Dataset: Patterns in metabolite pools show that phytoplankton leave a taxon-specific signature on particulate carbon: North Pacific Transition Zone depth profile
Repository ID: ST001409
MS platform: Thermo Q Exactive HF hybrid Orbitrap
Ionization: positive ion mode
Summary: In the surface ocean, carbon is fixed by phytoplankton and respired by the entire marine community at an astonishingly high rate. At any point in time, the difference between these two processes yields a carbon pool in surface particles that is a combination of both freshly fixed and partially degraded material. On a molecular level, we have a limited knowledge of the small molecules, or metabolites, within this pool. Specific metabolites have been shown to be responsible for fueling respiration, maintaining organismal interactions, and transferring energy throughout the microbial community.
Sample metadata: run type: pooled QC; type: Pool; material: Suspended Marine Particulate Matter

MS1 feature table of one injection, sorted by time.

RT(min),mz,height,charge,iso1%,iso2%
2.92,166.117,3.6e4,-,-,-
2.92,353.353,3.1e4,-,-,-
2.94,98.080,3.3e4,-,-,-
2.96,203.129,3.8e4,-,-,-
2.96,100.051,3.5e4,-,-,-
2.96,106.053,3.3e4,-,-,-
2.99,197.122,4.9e4,-,-,-
2.99,130.065,3.3e4,-,-,-
3.00,119.086,7.0e4,-,-,-
3.00,192.096,5.5e4,-,-,-
3.02,315.191,5.8e4,-,-,-
3.02,108.056,3.6e4,-,-,-
3.02,172.153,3.4e4,-,-,-
3.03,148.097,7.7e4,-,-,-
3.03,112.062,3.3e4,-,-,-
3.05,119.086,6.9e4,-,-,-
3.05,284.197,3.4e4,-,-,-
3.06,166.061,1.1e5,-,-,-
3.06,131.082,8.1e4,-,-,-
3.06,132.965,5.9e4,-,-,-
3.06,242.158,3.3e4,-,-,-
3.06,209.129,3.2e4,-,-,-
3.09,188.128,6.4e4,-,-,-
3.09,269.035,3.5e4,-,-,-
3.09,467.148,3.2e4,-,-,-
3.11,314.186,1.3e5,-,-,-
3.11,484.058,3.8e4,-,-,-
3.11,279.019,3.1e4,-,-,-
3.13,210.113,3.8e4,-,-,-
3.16,221.898,1.0e5,-,-,-
3.16,219.899,1.0e5,-,-,-
3.16,196.145,4.1e4,-,-,-
3.16,183.113,4.1e4,-,-,-
3.16,145.097,3.1e4,-,-,-
3.17,241.155,2.3e5,1,15,-
3.17,135.097,5.4e4,-,-,-
3.17,158.154,5.1e4,-,-,-
3.17,366.211,4.2e4,-,-,-
3.17,140.071,3.3e4,-,-,-
3.19,187.004,7.4e4,-,-,-
3.19,119.086,5.8e4,-,-,-
3.19,406.222,3.9e4,-,-,-
3.19,187.097,3.6e4,-,-,-
3.19,165.077,3.6e4,-,-,-
3.19,211.108,3.6e4,-,-,-
3.20,237.123,7.7e4,-,-,-
3.20,279.159,5.2e4,-,-,-
3.20,149.117,4.2e4,-,-,-
3.20,172.097,3.6e4,-,-,-
3.20,227.534,3.6e4,-,-,-
3.20,177.077,3.5e4,-,-,-
3.20,135.092,3.2e4,-,-,-
3.20,394.189,3.1e4,-,-,-
3.22,88.051,7.4e4,-,-,-
3.22,216.124,5.5e4,-,-,-
3.23,130.967,1.3e5,-,-,-
3.23,656.754,5.1e4,-,-,-
3.23,339.921,4.7e4,-,-,-
3.23,414.260,3.2e4,-,-,-
3.25,145.979,9.7e4,-,-,-
3.25,144.077,3.3e4,-,-,-
3.25,272.150,3.1e4,-,-,-
3.26,128.071,9.1e4,-,-,-
3.26,240.123,4.6e4,-,-,-
3.26,243.135,3.7e4,-,-,-
3.26,251.985,3.5e4,-,-,-
3.28,150.113,2.7e5,-,-,-
3.28,234.918,2.6e5,-,-,-
3.29,434.168,3.7e4,-,-,-
3.31,167.007,8.4e4,-,-,-
3.31,167.101,3.4e4,-,-,-
3.32,165.008,1.9e5,-,-,-
3.32,234.912,5.7e4,-,-,-
3.32,315.043,4.6e4,-,-,-
3.32,446.865,4.6e4,-,-,-
3.32,373.962,4.4e4,-,-,-
3.32,274.274,3.6e4,-,-,-
3.32,467.147,3.3e4,-,-,-
3.32,278.248,3.1e4,-,-,-
3.34,442.869,2.3e5,-,-,-
3.34,198.080,2.3e5,-,-,-
3.34,444.867,2.1e5,-,-,-
3.34,243.207,1.2e5,-,-,-
3.34,105.954,1.1e5,-,-,-
3.34,456.885,9.2e4,-,-,-
3.34,414.989,8.4e4,-,-,-
3.34,413.778,7.8e4,-,-,-
3.34,281.888,7.3e4,-,-,-
3.34,236.910,5.2e4,-,-,-
3.34,143.154,5.0e4,-,-,-
3.34,328.842,4.9e4,-,-,-
3.34,288.144,4.8e4,-,-,-
3.34,150.078,4.8e4,-,-,-
3.34,244.264,4.7e4,-,-,-
3.34,416.987,4.5e4,-,-,-
3.34,225.087,4.0e4,-,-,-
3.34,411.780,3.8e4,-,-,-
3.34,177.102,3.3e4,-,-,-
3.35,103.956,2.2e5,-,-,-
3.35,365.207,1.9e5,-,-,-
